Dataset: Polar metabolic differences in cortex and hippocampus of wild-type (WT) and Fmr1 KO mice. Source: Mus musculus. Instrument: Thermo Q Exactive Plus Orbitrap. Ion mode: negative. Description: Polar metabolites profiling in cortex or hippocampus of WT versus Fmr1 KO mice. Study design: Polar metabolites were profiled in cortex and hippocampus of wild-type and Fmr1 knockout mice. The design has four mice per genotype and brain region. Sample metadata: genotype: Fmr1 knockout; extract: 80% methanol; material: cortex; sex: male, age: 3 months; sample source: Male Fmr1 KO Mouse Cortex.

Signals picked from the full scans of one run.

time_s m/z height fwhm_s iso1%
580 186.114 4.5e4 13 -
580 100.039 4.5e4 12 -
580 566.939 3.8e4 10 -
580 276.084 3.5e4 20 -
580 455.911 3.2e4 14 -
581 359.911 6.2e4 14 -
582 195.950 8.7e4 16 -
582 177.939 7.7e4 13 -
582 160.929 5.1e4 12 -
582 246.073 4.4e4 20 -
582 240.038 4.3e4 14 -
582 219.062 3.7e4 13 -
582 555.865 8.8e4 12 -
583 420.022 2.1e5 14 20
583 266.088 1.7e5 12 -
583 140.976 5.8e4 12 -
583 153.091 4.6e4 7 -
583 319.036 4.4e4 13 -
583 156.935 3.5e4 7 -
584 231.135 9.3e4 20 -
585 133.007 1.2e5 4 -
585 448.911 1.1e5 10 22
585 103.002 7.5e4 17 -
585 364.065 6.9e4 16 -
585 294.928 5.9e4 10 -
585 185.118 5.9e4 57 -
585 232.902 5.9e4 14 -
585 185.154 5.6e4 14 -
585 426.819 4.5e4 7 -
585 255.913 3.2e4 4 -
585 298.858 1.2e5 10 -
586 78.960 2.9e5 12 -
586 390.900 2.8e5 16 -
586 198.917 2.3e5 26 -
586 145.050 2.0e5 7 -
586 412.882 1.7e5 17 -
586 133.007 1.5e5 17 -
586 118.950 1.2e5 24 -
586 171.066 7.6e4 12 -
586 330.879 5.5e4 22 -
586 444.033 4.5e4 20 -
586 201.113 4.4e4 9 -
586 314.893 3.9e4 12 -
586 428.857 3.6e4 4 -
586 416.842 9.9e4 12 -
586 601.139 4.8e4 19 -
586 381.083 3.7e4 14 -
588 194.954 1.5e5 17 -
588 78.935 1.1e5 6 -
588 488.878 9.7e4 11 -
588 136.948 9.6e4 32 -
588 261.038 9.3e4 16 -
588 478.922 8.2e4 12 -
588 231.098 7.3e4 17 -
588 213.078 5.4e4 12 -
588 330.870 4.4e4 10 -
588 296.895 3.7e4 24 -
588 222.063 3.5e4 13 -
588 543.030 3.2e4 17 -
588 398.886 9.5e4 13 -
588 554.779 6.5e4 14 12
588 397.890 3.4e4 14 -
588 586.854 3.2e4 10 -
589 78.960 2.8e5 7 -
589 415.845 2.6e5 13 -
589 610.800 2.0e5 12 -
589 416.851 1.4e5 10 -
589 412.870 9.7e4 18 25
589 634.746 6.8e4 8 -
589 241.012 6.0e4 25 -
589 97.149 5.8e4 14 -
589 216.916 4.9e4 19 -
589 224.033 4.6e4 16 -
589 285.271 3.6e4 12 -
589 526.824 3.1e4 16 -
589 641.007 3.0e4 17 -
589 428.846 3.0e4 16 -
589 363.125 2.8e4 14 -
589 632.782 2.8e4 9 -
590 96.959 2.0e5 7 -
590 436.828 1.6e5 17 -
590 72.992 1.4e5 12 -
590 436.123 9.7e4 19 -
590 78.950 9.3e4 7 -
590 133.025 5.8e4 16 -
590 259.014 3.0e4 16 -
592 132.997 1.0e5 6 -
592 217.055 7.6e4 14 -
592 652.756 7.3e4 14 -
592 117.007 6.9e4 16 -
592 534.805 6.4e4 16 -
592 387.117 6.4e4 17 -
592 380.945 6.0e4 14 -
592 388.890 5.7e4 14 -
592 199.133 3.8e4 9 -
592 135.044 2.9e4 19 -
592 270.216 4.4e4 59 -
593 96.972 1.9e5 23 -
593 625.935 5.0e4 23 -
593 395.130 4.6e4 13 -
593 137.060 3.2e4 7 -
595 107.035 2.9e5 7 -
595 132.056 1.9e5 9 -
595 349.022 1.5e5 15 17
595 120.055 1.1e5 6 -
595 134.035 8.1e4 6 -
595 91.029 7.1e4 6 -
595 135.944 6.9e4 24 -
595 189.077 5.7e4 6 -
595 136.050 5.7e4 6 -
595 163.061 5.3e4 9 -
595 474.813 5.2e4 24 -
595 254.937 4.9e4 9 -
595 110.999 4.0e4 10 -
595 124.039 3.9e4 7 -
595 274.025 1.9e5 11 -
595 237.980 1.1e5 13 -
595 409.146 7.1e4 20 -
596 72.992 1.6e5 10 -
596 351.038 6.2e4 15 -
596 348.026 4.5e4 12 -
596 179.046 4.3e4 10 -
596 153.091 3.9e4 17 -
596 259.012 3.5e4 36 -
596 260.125 3.2e4 14 -
596 346.986 2.9e4 20 -
596 447.058 9.7e4 15 -
596 290.981 8.2e4 8 -
598 133.017 2.5e5 19 -
598 261.028 1.9e5 23 -
598 133.020 1.4e5 14 -
598 189.003 9.1e4 17 -
598 83.024 8.8e4 6 -
598 132.963 8.7e4 10 -
598 423.161 7.9e4 24 27
598 276.025 7.7e4 11 -
598 210.007 6.6e4 17 -
598 308.992 5.8e4 10 -
598 182.996 5.4e4 9 -
598 296.978 5.4e4 11 -
598 132.998 5.3e4 6 -
598 326.021 4.6e4 11 -
598 93.016 4.3e4 11 -
598 146.081 4.3e4 7 -
598 96.937 4.2e4 10 -
598 253.998 3.9e4 20 -
598 108.019 3.9e4 9 -
598 186.114 3.6e4 11 -
598 434.864 3.5e4 14 -
598 336.876 3.4e4 14 -
598 311.981 2.8e4 9 -
598 500.972 4.8e4 13 -
598 338.989 3.8e4 17 -
598 662.989 3.6e4 13 -
599 356.999 3.0e5 39 8
599 199.001 2.4e5 14 -
599 312.172 6.8e4 17 -
599 386.969 6.4e4 7 -
599 103.058 5.7e4 6 -
599 193.035 5.1e4 19 -
599 356.862 4.6e4 13 -
599 192.022 4.5e4 6 -
599 220.178 2.9e4 10 -
599 312.977 9.5e4 10 -
599 337.078 8.7e4 14 -
599 394.846 7.1e4 10 -
601 404.999 1.4e5 17 -
601 387.010 1.0e5 10 -
601 179.047 9.2e4 14 -
601 417.021 7.7e4 13 -
601 112.984 5.4e4 20 -
601 437.177 5.2e4 24 -
601 238.899 4.6e4 14 -
601 127.075 4.1e4 10 -
601 264.952 3.9e4 29 -
601 454.839 3.6e4 15 -
601 137.060 3.2e4 6 -
601 157.126 3.2e4 10 -
601 220.146 3.1e4 8 -
601 527.957 2.7e5 17 -
601 325.184 2.7e5 27 -
601 316.954 1.4e5 9 -
601 435.055 4.0e4 13 -
601 421.104 3.0e4 14 -
602 329.021 2.4e5 14 12
602 652.047 2.0e5 20 -
602 96.008 1.8e5 6 -
602 507.993 1.1e5 20 -
602 263.475 1.0e5 21 -
602 162.048 1.0e5 14 -
602 179.063 9.2e4 14 -
602 97.028 6.4e4 16 -
602 141.091 5.8e4 19 -
602 336.886 4.4e4 24 -
602 138.952 4.2e4 11 -
602 238.907 3.8e4 10 -
602 202.942 3.6e4 6 -
602 139.006 3.6e4 11 -
602 314.880 2.1e5 10 -
602 279.566 1.8e5 17 -
602 339.200 1.4e5 26 24
602 265.148 1.3e5 39 17
602 296.869 9.5e4 10 -
602 379.069 7.5e4 7 -
603 311.169 2.5e5 30 -
603 141.018 1.5e5 19 -
603 234.913 1.5e5 13 -
603 96.964 1.0e5 4 -
603 80.964 9.3e4 27 -
603 398.955 7.7e4 11 -
603 255.913 7.2e4 11 -
603 308.978 7.1e4 16 -
603 113.023 6.9e4 27 -
603 397.080 6.7e4 10 -
603 205.052 6.5e4 11 -
603 219.036 5.5e4 17 -
603 240.547 5.0e4 7 -
603 175.946 4.8e4 11 -
603 625.947 4.8e4 7 -
603 282.522 4.6e4 7 -
603 609.088 4.4e4 12 -
603 225.984 4.4e4 14 -
603 74.992 4.3e4 27 -
603 315.958 4.0e4 12 -
603 148.006 3.9e4 10 -
603 529.956 3.8e4 20 -
603 308.924 3.8e4 9 -
603 314.065 3.7e4 20 -
603 326.934 3.7e4 9 -
604 285.019 1.8e5 10 -
604 328.937 7.6e4 14 -
604 237.902 7.4e4 10 -
604 540.994 5.8e4 11 -
604 256.910 5.6e4 14 -
604 653.050 4.4e4 15 -
604 369.977 3.3e4 13 -
605 125.023 2.1e5 17 -
605 201.037 1.7e5 16 -
605 325.520 1.7e5 26 -
605 357.070 1.4e5 15 13
605 359.120 1.3e5 10 -
605 367.105 1.3e5 9 -
605 252.924 1.1e5 9 -
605 159.029 7.8e4 20 -
605 225.061 7.3e4 10 -
605 226.996 6.3e4 11 -
605 284.022 5.2e4 10 -
605 77.968 5.1e4 29 -
605 453.020 4.8e4 13 -
605 312.464 4.4e4 7 -
605 263.976 4.2e4 9 -
605 156.935 3.7e4 10 -
605 100.039 3.6e4 7 -
605 315.879 3.5e4 9 -
605 356.387 3.4e4 4 -
605 312.891 3.2e4 10 -
605 310.008 2.8e4 4 -
605 394.067 2.1e5 13 -
605 593.123 8.4e4 10 -
605 326.188 7.4e4 26 -
605 528.960 6.6e4 19 -
605 643.026 3.6e4 11 -
605 318.102 2.9e4 10 -
606 282.020 2.9e5 15 -
606 323.029 2.1e5 15 16
606 299.015 1.7e5 15 -
606 403.065 1.6e5 17 -
606 297.153 1.2e5 23 -
606 300.979 9.4e4 12 -
606 235.013 5.7e4 17 -
606 211.001 5.7e4 17 -
606 159.102 4.9e4 7 -
606 177.040 4.7e4 16 -
606 280.068 4.1e4 19 -
606 199.133 3.9e4 10 -
606 542.928 3.7e4 11 -
606 302.910 3.2e4 6 -
606 314.019 2.8e4 4 -
606 587.030 5.4e4 16 -
606 366.109 4.5e4 10 -
606 484.098 3.7e4 14 -
608 107.035 2.4e5 6 -
608 83.024 1.7e5 6 -
608 317.099 1.5e5 16 -
608 480.972 7.2e4 10 -
608 120.055 6.1e4 7 -
608 121.051 5.4e4 7 -
608 362.996 5.4e4 10 -
608 685.007 4.6e4 20 -
608 96.972 4.5e4 6 -
608 154.061 4.2e4 17 -
608 123.055 4.1e4 6 -
608 422.088 4.0e4 19 -
608 303.117 3.7e4 8 -
608 288.080 3.5e4 20 -
608 576.091 1.7e5 11 22
608 533.103 8.8e4 15 -
608 289.115 8.8e4 15 -
608 623.134 6.6e4 10 -
608 668.147 4.5e4 16 -
608 303.112 3.8e4 17 -
608 303.257 3.3e4 7 -
608 665.215 3.2e4 21 -
609 189.051 1.9e5 17 -
609 170.996 1.6e5 66 -
609 503.092 1.2e5 13 -
609 373.035 1.1e5 9 -
609 306.091 7.8e4 24 -
609 283.030 6.8e4 13 -
609 462.030 6.4e4 15 31
609 323.079 6.0e4 13 -
609 519.994 5.4e4 25 36
609 282.963 4.9e4 13 -
609 303.055 3.9e4 18 -
609 97.149 3.3e4 17 -
609 206.162 3.0e4 9 -
609 262.226 3.0e4 16 -
609 226.035 1.7e5 26 -
609 643.291 9.8e4 27 -
609 390.955 5.5e4 13 -
609 359.032 5.4e4 12 -
609 423.023 3.9e4 16 -
609 372.038 3.2e4 7 -
610 742.069 2.2e5 21 37
610 460.028 2.1e5 23 -
610 616.263 6.8e4 30 -
610 75.771 6.5e4 26 -
610 214.035 5.6e4 14 -
610 156.029 5.1e4 17 -
610 73.468 2.9e4 22 -
611 536.069 1.9e5 19 22
611 393.008 1.4e5 19 -
611 425.006 1.3e5 26 -
611 241.083 1.2e5 26 -
611 262.963 1.0e5 26 -
611 630.278 7.4e4 29 -
611 400.994 5.8e4 10 -
611 579.987 5.7e4 13 -
612 130.032 2.3e5 7 -
612 75.007 1.7e5 27 -
612 481.050 1.4e5 20 -
612 440.028 8.7e4 20 -
612 186.989 8.3e4 24 -
612 182.045 8.3e4 26 -
612 129.038 7.8e4 33 -
612 345.040 7.5e4 23 -
612 221.012 4.7e4 14 -
612 406.183 3.7e4 14 -
612 126.091 3.6e4 6 -
612 620.021 1.1e5 16 22
612 286.070 1.0e5 26 -
612 403.147 3.3e4 14 -
612 602.247 3.0e4 10 -
613 152.985 1.3e5 20 -
613 309.506 8.1e4 19 -
613 444.091 5.7e4 19 -
613 118.950 3.5e4 13 -
613 126.055 3.0e4 10 -
614 482.010 1.2e5 22 15
614 467.044 3.5e4 16 -
614 303.254 3.2e4 19 -
615 83.024 1.7e5 6 -
615 384.033 1.7e5 19 15
615 356.387 1.0e5 6 47
615 465.150 7.2e4 13 -
615 150.041 5.5e4 17 -
615 208.017 5.4e4 20 -
615 100.039 5.3e4 7 -
615 82.040 5.3e4 11 -
615 365.058 4.1e4 17 -
615 114.018 4.1e4 10 -
615 113.054 4.0e4 19 -
615 113.060 3.0e4 9 -
615 282.084 1.9e5 17 16
616 615.260 1.9e5 29 -
616 185.988 1.7e5 30 -
616 747.092 5.3e4 16 -
616 219.051 4.8e4 11 -
616 112.984 4.3e4 10 -
616 153.091 4.2e4 19 -
616 400.007 2.9e4 14 -
618 725.110 2.4e5 16 24
618 303.069 1.8e5 26 -
618 380.015 1.3e5 27 -
618 182.996 8.5e4 27 -
618 155.045 8.5e4 29 -
618 303.050 4.0e4 14 -
618 206.163 3.6e4 7 -
618 166.065 3.4e4 13 -
618 82.651 3.0e4 16 -
618 302.915 2.9e4 13 -
618 133.991 2.8e4 6 -
618 667.145 7.8e4 20 -
618 302.011 3.0e4 24 -
619 132.056 2.3e5 10 -
619 629.275 1.9e5 30 -
619 90.008 1.5e5 134 -
619 133.051 6.7e4 13 -
619 151.539 6.6e4 4 -
619 156.066 6.0e4 23 -
